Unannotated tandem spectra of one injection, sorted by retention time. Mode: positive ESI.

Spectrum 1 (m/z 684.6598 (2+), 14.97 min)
(648.637 999) (402.358 155) (385.328 681) (384.392 448) (384.326 420) (383.390 568)
(382.386 708) (381.381 164) (366.365 154) (365.359 157) (131.086 206) (117.070 168)
(105.070 352) (100.112 484)

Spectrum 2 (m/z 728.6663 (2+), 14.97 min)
(647.642 233) (646.894 111) (422.194 96) (401.352 475) (384.326 999) (294.771 103)
(272.554 101) (189.833 93) (168.654 99) (131.086 147) (128.727 90) (105.070 223)
(85.051 85) (75.853 91)

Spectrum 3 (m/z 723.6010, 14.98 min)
(723.600 999) (689.591 32) (523.845 32) (512.490 34) (430.457 31) (390.736 33)
(222.184 30) (208.096 30) (207.797 30) (121.077 28) (120.955 29) (116.934 28)
(91.991 35) (89.054 25)

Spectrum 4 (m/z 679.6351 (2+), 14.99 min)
(681.572 244) (661.621 550) (643.614 421) (598.320 207) (469.365 179) (397.381 437)
(381.383 999) (379.367 544) (364.355 287) (215.171 176) (184.526 193) (174.402 189)
(106.902 186) (100.112 742)

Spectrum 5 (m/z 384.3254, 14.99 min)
(354.163 678) (337.382 837) (103.075 999) (88.994 700) (77.029 565) (59.049 768)
(57.070 639)

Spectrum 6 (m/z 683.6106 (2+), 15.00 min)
(647.635 999) (401.350 100) (384.326 444) (383.389 729) (382.387 989) (381.384 465)
(366.363 135) (365.359 256) (364.357 114) (131.085 94) (117.139 110) (105.070 156)
(101.115 235) (100.112 682)

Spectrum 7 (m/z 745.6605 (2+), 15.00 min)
(665.594 165) (664.573 143) (513.870 108) (467.276 112) (418.350 145) (402.353 165)
(401.353 594) (385.327 408) (384.326 999) (383.312 172) (131.085 156) (117.070 105)
(105.070 385) (88.869 106)

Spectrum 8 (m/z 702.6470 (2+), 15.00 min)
(402.356 159) (385.328 999) (384.326 802) (358.309 114) (356.302 235) (355.299 251)
(145.101 225) (132.089 132) (131.085 535) (122.096 114) (118.073 114) (117.070 430)
(106.073 141) (105.070 826)

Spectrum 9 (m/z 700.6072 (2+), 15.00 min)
(549.211 215) (401.354 343) (399.337 240) (385.328 686) (384.324 999) (383.313 279)
(313.728 220) (248.049 211) (206.902 214) (174.384 205) (131.085 201) (117.069 231)
(105.070 570) (91.991 219)

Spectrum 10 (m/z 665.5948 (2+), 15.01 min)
(647.643 627) (384.325 155) (383.399 894) (381.384 848) (366.371 144) (364.358 292)
(131.086 104) (124.082 48) (117.138 190) (105.070 111) (100.112 999) (91.998 54)
(83.086 54) (77.299 48)

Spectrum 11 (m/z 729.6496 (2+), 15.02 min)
(693.626 73) (429.383 450) (412.357 937) (401.352 412) (385.329 74) (384.326 999)
(383.329 148) (355.299 156) (201.163 66) (187.148 105) (145.101 114) (131.085 358)
(117.070 310) (105.070 407)

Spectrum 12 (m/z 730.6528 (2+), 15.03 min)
(667.608 62) (413.361 87) (403.367 239) (402.355 44) (401.352 302) (386.341 999)
(385.329 90) (384.326 629) (355.300 80) (145.101 59) (131.086 145) (122.096 87)
(117.070 89) (105.070 426)

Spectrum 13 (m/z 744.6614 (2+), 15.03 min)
(681.596 121) (663.577 176) (417.347 199) (401.353 596) (400.317 113) (399.338 428)
(386.340 305) (384.326 999) (382.309 330) (355.299 146) (122.096 201) (117.069 151)
(105.070 542) (59.049 108)

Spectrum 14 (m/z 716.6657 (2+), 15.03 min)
(731.076 130) (654.672 123) (487.248 119) (478.503 125) (403.368 197) (401.351 366)
(386.341 999) (384.370 151) (384.327 712) (372.323 143) (258.536 127) (121.109 124)
(117.069 121) (105.070 436)

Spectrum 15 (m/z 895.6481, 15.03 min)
(698.673 61) (384.321 76) (304.202 59) (195.036 999) (116.968 437) (98.119 54)
(94.988 46) (80.068 58)

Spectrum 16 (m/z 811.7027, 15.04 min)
(713.592 36) (184.831 28) (184.073 91) (118.006 27) (111.092 999) (91.998 36)

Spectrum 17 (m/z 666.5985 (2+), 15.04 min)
(648.649 912) (385.331 178) (384.403 652) (384.322 142) (383.399 311) (382.386 583)
(381.382 465) (367.372 186) (365.358 164) (364.358 173) (117.138 242) (105.070 176)
(101.115 186) (100.112 999)

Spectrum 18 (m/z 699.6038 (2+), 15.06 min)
(663.578 204) (417.348 177) (401.351 428) (400.320 164) (399.336 365) (384.326 999)
(382.308 431) (145.101 135) (141.328 91) (131.085 183) (122.097 178) (120.080 110)
(117.070 155) (105.070 586)

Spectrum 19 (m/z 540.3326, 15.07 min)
(158.279 791) (143.724 724) (109.163 700) (101.096 713) (94.881 723) (92.164 739)
(85.788 680) (68.192 825) (68.124 999) (65.426 651) (60.548 615)

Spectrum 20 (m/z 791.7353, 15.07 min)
(400.413 32) (381.385 43) (177.738 30) (111.092 999) (82.476 34) (80.186 32)
(77.851 27) (77.474 27) (68.110 26) (62.497 25) (61.726 26)

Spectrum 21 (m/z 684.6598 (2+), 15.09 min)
(648.640 999) (402.355 283) (401.353 258) (385.328 917) (384.394 311) (384.325 504)
(383.390 874) (382.387 864) (381.385 308) (131.086 274) (105.070 383) (101.115 237)
(100.112 547) (91.997 220)

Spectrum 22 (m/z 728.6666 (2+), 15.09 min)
(739.037 123) (647.636 187) (472.749 103) (401.350 402) (400.319 110) (384.325 999)
(382.387 139) (355.299 140) (321.329 95) (240.430 105) (174.377 143) (131.085 195)
(117.070 93) (105.070 193)

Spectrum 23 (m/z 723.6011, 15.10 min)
(723.600 999) (646.999 31) (248.826 30) (214.166 29) (206.076 40) (59.049 27)

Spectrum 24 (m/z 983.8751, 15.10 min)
(963.192 162) (740.117 167) (665.595 249) (401.352 680) (384.326 999) (355.299 174)
(105.070 140) (91.999 140) (83.904 114)

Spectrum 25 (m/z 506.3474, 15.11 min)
(352.889 954) (290.559 999) (206.075 921) (174.340 972) (171.393 939) (94.808 951)
(86.463 759) (73.876 732) (57.802 677)

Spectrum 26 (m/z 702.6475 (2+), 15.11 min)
(666.599 126) (402.355 470) (401.352 338) (385.329 999) (384.326 732) (358.310 130)
(356.303 137) (355.298 127) (145.101 90) (131.085 271) (122.096 67) (117.070 177)
(106.073 69) (105.070 353)

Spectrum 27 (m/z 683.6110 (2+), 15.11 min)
(647.635 999) (401.352 155) (384.326 478) (383.390 679) (382.387 874) (381.383 458)
(366.363 154) (365.360 184) (364.356 111) (131.085 116) (117.138 125) (105.070 126)
(101.115 185) (100.112 606)

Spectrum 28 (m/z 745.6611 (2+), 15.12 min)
(665.599 165) (465.904 84) (439.870 89) (402.356 152) (401.355 409) (387.344 87)
(386.341 87) (385.329 370) (384.325 999) (383.316 135) (382.311 112) (131.086 153)
(106.073 85) (105.070 399)

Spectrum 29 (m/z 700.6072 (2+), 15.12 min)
(447.480 253) (402.357 269) (385.330 651) (384.324 666) (381.057 254) (356.076 346)
(131.085 322) (128.760 241) (119.603 236) (105.070 999) (90.541 241) (85.857 208)
(84.244 191) (57.882 181)

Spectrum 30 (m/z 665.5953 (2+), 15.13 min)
(647.643 602) (613.639 57) (384.325 250) (383.399 898) (381.384 999) (380.187 48)
(366.371 202) (364.357 225) (276.176 46) (131.086 74) (117.139 237) (105.070 89)
(100.112 983) (83.086 49)

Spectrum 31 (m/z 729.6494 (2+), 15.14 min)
(693.625 100) (429.383 373) (412.357 807) (401.353 406) (385.328 92) (384.326 999)
(383.330 143) (367.297 58) (355.299 130) (201.163 50) (145.101 131) (131.086 371)
(117.070 246) (105.070 488)

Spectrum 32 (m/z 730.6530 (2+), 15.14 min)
(667.612 77) (413.360 63) (412.357 59) (403.367 252) (401.352 266) (386.341 999)
(385.330 70) (384.325 631) (355.299 93) (145.101 42) (131.085 114) (122.096 71)
(117.070 104) (105.070 446)

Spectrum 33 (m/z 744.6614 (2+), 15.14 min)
(401.351 252) (400.321 222) (399.337 166) (386.340 520) (384.326 948) (382.311 199)
(359.891 115) (355.301 269) (187.149 127) (131.085 247) (122.096 254) (117.070 221)
(105.070 999) (91.990 170)

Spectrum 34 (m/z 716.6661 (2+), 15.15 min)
(403.370 296) (401.352 434) (386.342 986) (385.658 249) (384.325 999) (371.002 273)
(358.309 290) (355.295 267) (310.819 294) (291.860 202) (266.600 219) (166.941 212)
(105.070 451) (76.400 192)

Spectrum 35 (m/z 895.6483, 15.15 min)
(825.521 79) (720.672 67) (694.436 92) (419.876 71) (378.105 70) (328.755 67)
(204.124 60) (195.036 999) (121.073 54) (116.968 433) (89.042 54)

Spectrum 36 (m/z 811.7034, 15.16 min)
(625.973 40) (501.487 33) (486.657 31) (445.522 30) (277.911 25) (241.219 27)
(184.074 82) (121.006 27) (111.092 999) (91.991 57)

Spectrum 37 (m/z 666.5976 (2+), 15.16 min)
(692.132 117) (648.647 680) (523.008 122) (384.401 608) (383.397 476) (382.386 655)
(381.382 488) (373.354 108) (367.374 164) (364.355 126) (212.952 109) (117.138 185)
(101.116 244) (100.112 999)

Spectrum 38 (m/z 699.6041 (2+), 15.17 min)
(663.585 118) (436.926 95) (417.349 121) (401.352 417) (400.320 199) (399.337 412)
(384.325 999) (382.309 448) (264.278 93) (131.086 201) (122.097 174) (117.069 145)
(108.758 90) (105.070 567)

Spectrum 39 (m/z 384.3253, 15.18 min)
(384.323 835) (275.849 521) (272.850 544) (154.855 475) (144.028 622) (110.089 576)
(103.076 510) (85.997 464) (73.028 999) (59.049 630) (57.070 606)

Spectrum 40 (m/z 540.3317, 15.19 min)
(250.049 999) (173.003 920) (87.886 858) (67.912 985) (57.920 773)

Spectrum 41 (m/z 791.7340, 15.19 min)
(672.780 75) (408.135 62) (316.284 58) (111.092 999) (74.923 61)

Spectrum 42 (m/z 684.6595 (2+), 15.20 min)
(648.637 999) (402.355 302) (385.328 936) (384.391 381) (384.325 588) (383.389 849)
(382.386 711) (381.383 205) (365.361 241) (131.086 216) (117.070 214) (105.070 438)
(101.115 294) (100.112 548)

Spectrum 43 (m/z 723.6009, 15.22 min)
(723.599 999) (531.511 35) (354.912 34) (295.684 28) (263.733 31) (246.263 28)
(199.212 29) (139.081 32) (65.011 24) (59.049 28)

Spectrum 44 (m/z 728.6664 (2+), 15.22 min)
(746.189 158) (700.909 137) (647.629 172) (429.966 123) (401.352 460) (384.326 999)
(382.389 215) (131.086 210) (105.070 314) (100.112 144) (82.766 120) (74.983 107)
(58.050 109) (56.363 100)

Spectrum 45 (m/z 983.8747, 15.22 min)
(665.594 129) (523.287 98) (478.850 103) (401.353 334) (384.325 999) (372.723 96)
(105.070 143) (88.921 77)

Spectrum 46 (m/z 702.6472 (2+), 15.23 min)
(666.601 121) (402.355 415) (401.352 376) (385.329 999) (384.325 798) (358.310 156)
(356.302 150) (355.299 106) (145.101 80) (131.085 227) (122.096 70) (117.070 207)
(106.073 70) (105.070 376)

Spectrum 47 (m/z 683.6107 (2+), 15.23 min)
(647.635 999) (401.351 169) (384.325 509) (383.390 674) (382.386 937) (381.383 475)
(366.365 144) (365.361 212) (364.357 139) (131.085 142) (117.139 151) (105.070 162)
(101.115 227) (100.112 747)

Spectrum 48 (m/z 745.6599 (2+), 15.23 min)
(665.592 113) (649.429 110) (586.679 101) (505.621 125) (402.356 111) (401.354 596)
(399.335 129) (385.329 295) (384.325 999) (382.309 132) (355.300 164) (193.355 106)
(105.070 434) (91.996 114)

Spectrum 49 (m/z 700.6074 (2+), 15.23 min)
(695.535 315) (472.004 267) (399.334 326) (385.329 745) (384.325 534) (383.311 336)
(330.826 240) (256.091 274) (253.642 242) (202.070 244) (121.189 270) (117.070 266)
(105.070 999) (91.999 290)

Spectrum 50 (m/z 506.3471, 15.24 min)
(445.947 999) (203.190 884) (85.050 822) (51.916 758) (50.060 823)

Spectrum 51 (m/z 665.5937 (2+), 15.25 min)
(647.645 704) (384.325 142) (383.399 904) (381.383 975) (366.374 209) (364.355 200)
(131.085 72) (117.139 158) (117.070 47) (105.070 76) (103.318 43) (100.112 999)
(83.086 53) (59.049 66)

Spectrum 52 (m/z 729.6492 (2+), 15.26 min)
(693.623 114) (429.384 270) (412.357 743) (401.353 458) (385.329 128) (384.325 999)
(383.330 103) (355.299 114) (187.148 52) (173.132 71) (145.102 91) (131.085 321)
(117.070 271) (105.070 432)

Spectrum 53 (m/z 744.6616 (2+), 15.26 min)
(663.580 208) (417.346 210) (401.353 561) (400.318 139) (399.337 305) (386.340 459)
(384.325 999) (382.309 364) (145.102 112) (131.085 195) (122.096 161) (117.069 180)
(105.070 653) (91.991 141)

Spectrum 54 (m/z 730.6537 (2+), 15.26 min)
(667.614 85) (413.360 36) (412.357 30) (403.368 181) (401.352 273) (386.341 999)
(385.329 50) (384.326 534) (355.300 94) (145.101 55) (131.085 116) (122.096 57)
(117.070 96) (105.070 452)

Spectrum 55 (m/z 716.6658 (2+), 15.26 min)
(695.779 132) (403.368 300) (401.353 245) (386.341 999) (384.326 705) (372.324 113)
(358.311 241) (237.908 112) (131.915 109) (131.085 132) (122.096 119) (105.070 603)
(91.992 206) (75.112 108)

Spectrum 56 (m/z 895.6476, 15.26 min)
(586.439 72) (290.064 67) (272.759 74) (198.179 52) (195.036 999) (116.968 421)
(91.992 61) (91.110 55)

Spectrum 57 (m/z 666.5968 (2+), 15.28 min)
(648.647 678) (546.935 102) (385.329 134) (384.403 745) (383.399 410) (382.388 735)
(381.384 394) (367.374 105) (365.361 209) (260.433 115) (167.824 95) (117.139 233)
(101.115 94) (100.112 999)

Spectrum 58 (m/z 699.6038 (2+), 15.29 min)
(417.348 207) (401.351 461) (400.319 178) (399.337 511) (384.326 981) (382.309 434)
(337.286 178) (226.075 132) (137.466 136) (131.085 383) (117.070 151) (105.070 999)
(91.991 200) (70.568 141)

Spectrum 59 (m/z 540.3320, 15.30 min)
(410.289 999) (365.358 917) (196.063 910) (177.927 899) (68.061 830)

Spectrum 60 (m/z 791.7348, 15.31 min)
(770.121 56) (715.540 60) (698.028 57) (697.246 53) (355.022 58) (348.701 49)
(111.091 999)

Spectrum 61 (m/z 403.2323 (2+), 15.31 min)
(357.789 79) (300.788 64) (269.896 70) (185.081 660) (157.012 312) (153.650 63)
(141.486 59) (139.002 203) (129.018 999) (116.526 63) (109.589 61) (76.221 66)
(63.001 60) (61.029 88)

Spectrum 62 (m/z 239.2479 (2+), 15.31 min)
(239.248 999) (191.260 26) (157.170 119) (121.178 23) (111.097 19) (89.059 56)
(71.394 18)

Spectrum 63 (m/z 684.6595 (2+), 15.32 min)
(648.638 999) (401.351 308) (385.331 800) (384.393 249) (384.326 777) (383.389 763)
(382.388 864) (381.382 197) (365.358 240) (356.304 157) (131.085 376) (117.070 214)
(105.070 332) (100.112 568)

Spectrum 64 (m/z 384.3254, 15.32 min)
(282.348 466) (103.075 736) (100.050 419) (81.987 416) (73.028 999) (59.049 759)
(57.070 622)

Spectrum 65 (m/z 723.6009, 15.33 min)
(723.600 999) (650.176 32) (527.591 46) (484.271 39) (461.680 35) (213.942 37)
(147.182 30) (91.998 34)

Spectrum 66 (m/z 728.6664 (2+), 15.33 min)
(647.635 118) (401.353 467) (384.326 999) (210.218 88) (186.235 93) (131.085 190)
(117.070 134) (105.070 206) (97.192 95) (74.230 76) (60.399 62)

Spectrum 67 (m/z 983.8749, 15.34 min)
(915.373 157) (665.598 240) (401.351 541) (384.325 999) (355.296 145) (202.794 105)
(202.771 106) (91.991 132) (86.986 111) (69.953 89)

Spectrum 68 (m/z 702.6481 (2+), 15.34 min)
(666.603 132) (402.355 434) (401.352 339) (385.329 999) (384.325 843) (375.336 56)
(358.310 183) (356.302 134) (355.299 133) (145.101 95) (132.089 73) (131.085 240)
(117.070 199) (105.070 431)

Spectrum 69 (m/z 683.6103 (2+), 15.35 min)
(647.635 973) (401.352 167) (384.326 435) (383.389 682) (382.387 999) (381.383 476)
(366.362 129) (365.360 232) (131.085 127) (117.139 136) (117.070 111) (105.070 158)
(101.115 231) (100.112 736)

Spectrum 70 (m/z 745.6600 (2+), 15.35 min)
(665.594 139) (664.582 129) (605.421 93) (402.356 135) (401.353 505) (399.337 126)
(387.344 140) (386.341 131) (385.327 166) (384.326 999) (383.313 138) (355.298 98)
(117.070 140) (105.070 348)

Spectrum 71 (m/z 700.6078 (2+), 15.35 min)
(716.158 341) (498.896 295) (431.783 284) (401.354 418) (385.327 525) (384.325 999)
(281.664 305) (239.993 300) (222.874 267) (186.256 274) (117.070 447) (105.070 980)
(98.294 261) (91.923 266)

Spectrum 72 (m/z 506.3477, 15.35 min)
(298.889 999) (295.921 916) (144.113 995) (121.085 897) (93.069 965) (80.037 781)
(57.057 778) (50.005 672)

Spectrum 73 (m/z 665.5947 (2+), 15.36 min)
(647.644 634) (629.631 41) (384.325 120) (383.398 899) (381.383 999) (366.372 206)
(364.355 201) (169.259 32) (131.085 56) (117.138 168) (117.069 49) (105.070 50)
(100.112 810) (83.085 46)

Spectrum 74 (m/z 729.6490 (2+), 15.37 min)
(693.623 131) (429.386 350) (412.357 827) (402.354 94) (401.352 528) (385.328 172)
(384.326 999) (383.329 126) (355.301 100) (187.148 120) (159.117 98) (131.086 393)
(117.070 308) (105.070 530)

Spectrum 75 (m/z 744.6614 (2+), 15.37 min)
(681.592 127) (663.583 166) (417.347 226) (403.368 137) (401.352 464) (400.321 100)
(399.337 306) (386.341 336) (384.325 999) (382.311 279) (355.300 168) (131.086 184)
(122.096 106) (105.070 489)

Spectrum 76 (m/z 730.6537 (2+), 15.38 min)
(667.616 76) (413.361 39) (412.357 30) (403.368 273) (401.352 284) (386.341 999)
(385.329 53) (384.325 576) (355.299 86) (145.101 49) (131.085 120) (122.096 68)
(117.070 95) (105.070 433)

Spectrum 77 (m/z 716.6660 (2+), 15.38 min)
(618.514 127) (474.774 133) (434.422 125) (403.366 130) (401.352 473) (386.341 999)
(384.324 848) (358.310 299) (355.298 140) (272.539 138) (240.812 130) (117.070 140)
(105.070 618) (91.997 225)

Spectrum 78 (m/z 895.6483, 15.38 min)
(679.465 79) (579.653 74) (483.194 79) (329.666 68) (195.036 999) (116.968 470)
(108.938 64) (65.052 63)

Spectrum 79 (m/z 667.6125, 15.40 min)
(649.650 647) (612.531 402) (498.420 473) (386.339 988) (385.406 607) (384.401 933)
(383.392 567) (199.845 441) (105.070 999) (100.112 822)

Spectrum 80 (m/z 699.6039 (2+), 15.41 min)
(491.859 136) (417.345 285) (401.351 450) (399.334 266) (384.325 999) (382.308 345)
(355.300 142) (312.758 145) (278.472 136) (131.086 247) (122.097 193) (121.059 132)
(117.070 138) (105.070 712)

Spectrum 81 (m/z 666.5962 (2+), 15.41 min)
(648.648 796) (450.537 100) (385.330 108) (384.401 731) (383.398 583) (382.387 866)
(381.384 521) (367.377 196) (366.373 115) (365.360 196) (314.619 112) (117.138 145)
(101.116 169) (100.112 999)

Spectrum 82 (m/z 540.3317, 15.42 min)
(473.948 905) (121.031 999) (91.999 980) (70.965 738)

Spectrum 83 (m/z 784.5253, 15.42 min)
(697.520 53) (695.387 62) (460.383 39) (441.322 45) (410.137 51) (393.191 39)
(343.142 46) (290.103 39) (184.073 999) (120.933 42) (118.923 38) (86.096 55)
(84.915 34)

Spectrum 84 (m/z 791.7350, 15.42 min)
(581.761 49) (377.778 49) (354.438 54) (335.205 49) (310.175 43) (186.975 50)
(111.091 999) (91.998 47) (59.049 37)

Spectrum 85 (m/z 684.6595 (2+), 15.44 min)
(648.636 999) (402.357 251) (401.351 254) (385.326 720) (384.392 441) (384.325 682)
(383.388 616) (382.388 780) (356.300 185) (131.086 308) (117.069 204) (105.070 418)
(101.116 320) (100.112 656)

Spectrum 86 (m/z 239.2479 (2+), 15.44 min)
(239.248 999) (157.170 79) (116.968 28) (115.578 22) (99.253 19) (92.463 19)
(89.060 38) (76.541 21) (75.442 20) (72.052 17) (51.746 17)

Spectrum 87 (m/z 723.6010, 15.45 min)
(723.600 999) (491.118 33) (420.006 28) (356.068 40) (231.044 27) (171.961 24)
(91.998 64) (89.063 24) (59.049 52)

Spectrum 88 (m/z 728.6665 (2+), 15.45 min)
(665.588 115) (647.634 203) (601.563 97) (401.352 576) (384.325 999) (383.392 126)
(355.299 130) (321.286 80) (275.046 92) (131.085 221) (122.096 97) (117.070 90)
(105.070 161) (100.196 87)

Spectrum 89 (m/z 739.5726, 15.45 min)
(739.572 999) (632.656 401) (602.924 375) (500.785 385) (441.147 333) (439.987 363)
(355.056 352) (316.657 316) (297.239 322) (281.947 366) (176.008 356) (59.061 526)
(59.049 264)

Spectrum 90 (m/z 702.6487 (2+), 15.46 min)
(666.598 106) (402.355 510) (401.352 428) (385.329 999) (384.326 879) (358.310 231)
(356.303 168) (355.299 135) (145.101 90) (132.089 65) (131.085 233) (117.070 204)
(106.073 86) (105.070 446)

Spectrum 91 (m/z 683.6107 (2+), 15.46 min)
(647.635 999) (401.352 186) (384.326 528) (383.390 627) (382.387 970) (381.383 446)
(366.363 154) (365.360 213) (364.356 110) (131.085 115) (117.070 95) (105.070 177)
(101.115 181) (100.112 637)

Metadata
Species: Homo sapiens
Acquired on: Thermo Q Exactive Orbitrap
Run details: material: lung cancer cells; genotype: wild type; method: reversed phase C30, positive mode; strain: A549; time: 24 hours; treatment: 13C3 serine tracer
Study: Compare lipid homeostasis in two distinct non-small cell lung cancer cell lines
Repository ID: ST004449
